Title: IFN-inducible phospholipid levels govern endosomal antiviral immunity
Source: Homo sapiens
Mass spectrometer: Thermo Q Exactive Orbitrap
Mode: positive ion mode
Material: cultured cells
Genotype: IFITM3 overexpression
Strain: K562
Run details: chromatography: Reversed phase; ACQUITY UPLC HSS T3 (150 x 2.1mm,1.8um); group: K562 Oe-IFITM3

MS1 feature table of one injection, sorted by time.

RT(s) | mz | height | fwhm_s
412 | 537.4476 | 1.8e4 | 8
412 | 818.6200 | 1.3e4 | 4
412 | 286.9309 | 8.5e3 | 24
412 | 156.0789 | 7.6e3 | 18
412 | 286.3105 | 7.3e3 | 7
412 | 306.2039 | 5.9e3 | 6
412 | 524.3719 | 4.9e4 | 4
412 | 428.3726 | 9.1e3 | 5
412 | 392.2877 | 8.8e3 | 95
412 | 480.3347 | 7.4e3 | 9
412 | 214.1803 | 6.7e3 | 9
412 | 163.1231 | 6.6e3 | 9
414 | 557.4138 | 2.1e4 | 5
414 | 237.1375 | 9.0e3 | 22
414 | 262.1501 | 7.3e3 | 7
414 | 470.3688 | 6.3e3 | 7
415 | 155.1482 | 2.5e4 | 19
415 | 774.5933 | 2.2e4 | 4
415 | 210.1968 | 8.5e3 | 56
415 | 127.1193 | 7.9e3 | 9
415 | 362.9573 | 6.6e3 | 6
416 | 284.3312 | 3.3e4 | 45
416 | 127.1274 | 1.3e4 | 20
416 | 285.2425 | 8.2e3 | 9
416 | 332.8941 | 7.2e3 | 7
416 | 446.3476 | 6.8e3 | 11
417 | 535.4004 | 2.3e4 | 5
417 | 338.3416 | 8.0e3 | 7
417 | 156.1021 | 7.7e3 | 13
417 | 155.1069 | 7.3e3 | 21
417 | 221.2113 | 7.1e3 | 22
417 | 167.1181 | 6.2e3 | 10
418 | 695.3585 | 9.0e4 | 4
418 | 493.4213 | 5.3e4 | 7
418 | 738.4256 | 4.8e4 | 4
418 | 375.3946 | 2.3e4 | 84
418 | 235.2283 | 1.8e4 | 52
418 | 164.9207 | 1.1e4 | 216
418 | 249.2431 | 1.1e4 | 20
418 | 612.9843 | 9.8e3 | 11
418 | 416.3732 | 9.1e3 | 7
418 | 137.1075 | 8.4e3 | 432
418 | 231.1858 | 7.7e3 | 33
418 | 230.1399 | 7.4e3 | 20
418 | 292.8760 | 6.9e3 | 17
418 | 282.9496 | 6.8e3 | 7
418 | 247.0040 | 6.2e3 | 15
419 | 457.3501 | 7.7e4 | 9
419 | 730.5673 | 3.2e4 | 4
419 | 518.4054 | 2.2e4 | 7
419 | 570.4727 | 1.6e4 | 4
419 | 522.4732 | 1.4e4 | 9
419 | 473.3244 | 1.1e4 | 9
419 | 360.3625 | 6.6e4 | 15
419 | 155.1483 | 2.5e4 | 14
419 | 244.1909 | 8.7e3 | 25
419 | 183.1494 | 8.4e3 | 36
419 | 435.3670 | 7.9e3 | 7
419 | 644.9319 | 6.5e3 | 10
419 | 177.1388 | 6.5e3 | 34
419 | 295.2269 | 6.4e3 | 13
421 | 300.2897 | 2.3e4 | 9
421 | 513.3874 | 1.9e4 | 4
421 | 1008.7405 | 1.1e4 | 4
421 | 195.1381 | 6.9e3 | 16
421 | 211.1694 | 6.8e3 | 9
421 | 204.0525 | 6.0e3 | 7
421 | 187.1442 | 8.8e3 | 62
421 | 524.4139 | 7.4e3 | 5
421 | 127.0869 | 6.2e3 | 11
423 | 132.1336 | 2.9e4 | 13
423 | 427.3894 | 1.6e4 | 6
423 | 179.1755 | 7.2e3 | 11
423 | 392.2883 | 7.0e3 | 17
423 | 686.5411 | 4.8e4 | 5
423 | 361.3787 | 1.7e4 | 87
423 | 425.2871 | 1.1e4 | 14
423 | 680.4840 | 7.7e3 | 7
423 | 474.2684 | 7.4e3 | 16
423 | 403.3052 | 7.3e3 | 10
423 | 163.1231 | 7.1e3 | 13
423 | 273.1673 | 6.8e3 | 9
423 | 181.1224 | 6.7e3 | 9
423 | 167.0341 | 6.3e3 | 6
423 | 185.0825 | 6.1e3 | 7
424 | 546.3536 | 4.8e4 | 4
424 | 491.3739 | 1.6e4 | 5
424 | 964.7139 | 1.1e4 | 4
424 | 141.0915 | 9.8e3 | 15
424 | 301.2114 | 9.2e3 | 7
424 | 181.0332 | 7.3e3 | 30
424 | 189.1387 | 5.9e3 | 9
424 | 314.2690 | 5.8e3 | 11
425 | 330.3367 | 1.6e4 | 14
425 | 297.2791 | 9.1e3 | 9
425 | 452.3217 | 9.1e3 | 73
425 | 636.4585 | 8.8e3 | 26
425 | 144.1021 | 8.6e3 | 14
425 | 199.0254 | 5.8e3 | 5
426 | 408.3684 | 7.5e4 | 11
426 | 413.3239 | 3.3e4 | 11
427 | 449.3951 | 7.8e4 | 11
427 | 416.3483 | 3.0e4 | 7
427 | 391.3416 | 2.3e4 | 13
427 | 478.4469 | 1.8e4 | 9
427 | 178.1591 | 6.9e3 | 12
428 | 200.1646 | 1.5e4 | 14
428 | 642.5153 | 5.1e4 | 5
428 | 239.2005 | 8.9e3 | 115
428 | 151.1232 | 8.5e3 | 36
428 | 470.3684 | 6.0e3 | 7
430 | 132.1333 | 3.3e4 | 17
430 | 141.1329 | 1.9e4 | 42
430 | 193.1913 | 1.9e4 | 169
430 | 386.3627 | 1.3e4 | 8
430 | 476.3067 | 1.0e4 | 63
430 | 156.0788 | 7.6e3 | 14
430 | 500.3770 | 7.1e3 | 7
430 | 876.6613 | 1.5e4 | 5
430 | 132.1220 | 9.4e3 | 43
430 | 242.2843 | 7.6e3 | 11
432 | 270.2792 | 2.4e4 | 11
432 | 447.3472 | 7.4e3 | 5
432 | 482.3242 | 1.9e4 | 5
432 | 554.1758 | 1.8e4 | 4
432 | 791.5592 | 1.4e4 | 5
432 | 493.4000 | 1.0e4 | 4
432 | 176.1436 | 9.7e3 | 449
432 | 195.1382 | 8.5e3 | 34
432 | 169.1768 | 8.5e3 | 23
432 | 184.8890 | 8.4e3 | 129
432 | 341.3050 | 8.1e3 | 14
432 | 192.1385 | 8.0e3 | 27
432 | 285.2255 | 7.9e3 | 18
432 | 258.1378 | 7.4e3 | 11
433 | 170.1290 | 8.8e4 | 598
433 | 598.4887 | 6.1e4 | 4
433 | 552.4025 | 2.3e4 | 4
433 | 249.2429 | 9.8e3 | 9
433 | 127.1193 | 8.6e3 | 8
433 | 221.2333 | 7.2e3 | 14
433 | 168.1133 | 5.9e3 | 11
434 | 354.3367 | 5.7e4 | 13
434 | 336.3261 | 4.3e4 | 12
434 | 376.3187 | 3.4e4 | 11
434 | 769.5462 | 1.6e4 | 4
434 | 832.6353 | 1.4e4 | 4
434 | 132.1547 | 8.5e3 | 27
434 | 314.2690 | 8.1e3 | 12
434 | 150.1278 | 7.7e3 | 73
434 | 333.3347 | 7.6e3 | 14
434 | 411.3219 | 7.5e3 | 15
434 | 199.1694 | 7.2e3 | 22
434 | 166.1228 | 7.1e3 | 22
435 | 405.3688 | 4.4e4 | 11
435 | 364.3421 | 2.2e4 | 11
435 | 441.4416 | 1.1e4 | 11
435 | 197.2101 | 9.7e3 | 16
435 | 658.5091 | 8.1e3 | 27
436 | 141.1330 | 1.9e4 | 18
436 | 151.0967 | 1.3e4 | 19
436 | 369.2978 | 1.0e4 | 13
436 | 855.5854 | 9.2e3 | 74
436 | 257.2670 | 8.8e3 | 58
436 | 680.4834 | 7.1e3 | 11
437 | 747.5335 | 1.8e4 | 4
437 | 214.2530 | 8.2e3 | 47
437 | 168.1748 | 7.6e3 | 24
437 | 232.1447 | 7.2e3 | 17
437 | 136.0873 | 7.2e3 | 34
439 | 554.4630 | 6.5e4 | 5
439 | 788.6097 | 1.4e4 | 4
439 | 174.1279 | 1.2e4 | 439
439 | 169.1775 | 1.1e4 | 25
439 | 197.2107 | 9.9e3 | 16
439 | 183.1941 | 6.7e3 | 25
439 | 725.5204 | 2.7e4 | 5
441 | 219.0542 | 7.7e3 | 14
441 | 703.5078 | 3.2e4 | 5
441 | 235.2504 | 1.9e4 | 45
441 | 249.2666 | 1.4e4 | 49
441 | 331.2844 | 1.4e4 | 4
441 | 347.3157 | 9.8e3 | 8
441 | 394.3526 | 9.6e3 | 7
441 | 474.2680 | 8.4e3 | 16
441 | 244.1909 | 7.2e3 | 4
441 | 362.9570 | 7.2e3 | 9
441 | 302.3056 | 6.8e3 | 11
442 | 353.2663 | 8.9e4 | 7
442 | 313.2738 | 3.0e4 | 14
442 | 235.2479 | 1.6e4 | 16
442 | 249.2644 | 1.3e4 | 15
442 | 369.2403 | 1.1e4 | 4
442 | 263.2373 | 7.0e3 | 14
442 | 428.3849 | 6.7e3 | 11
443 | 132.1334 | 2.9e4 | 30
443 | 282.2792 | 1.8e4 | 12
443 | 239.2483 | 1.7e4 | 25
443 | 744.5829 | 1.5e4 | 4
443 | 446.2367 | 1.0e4 | 193
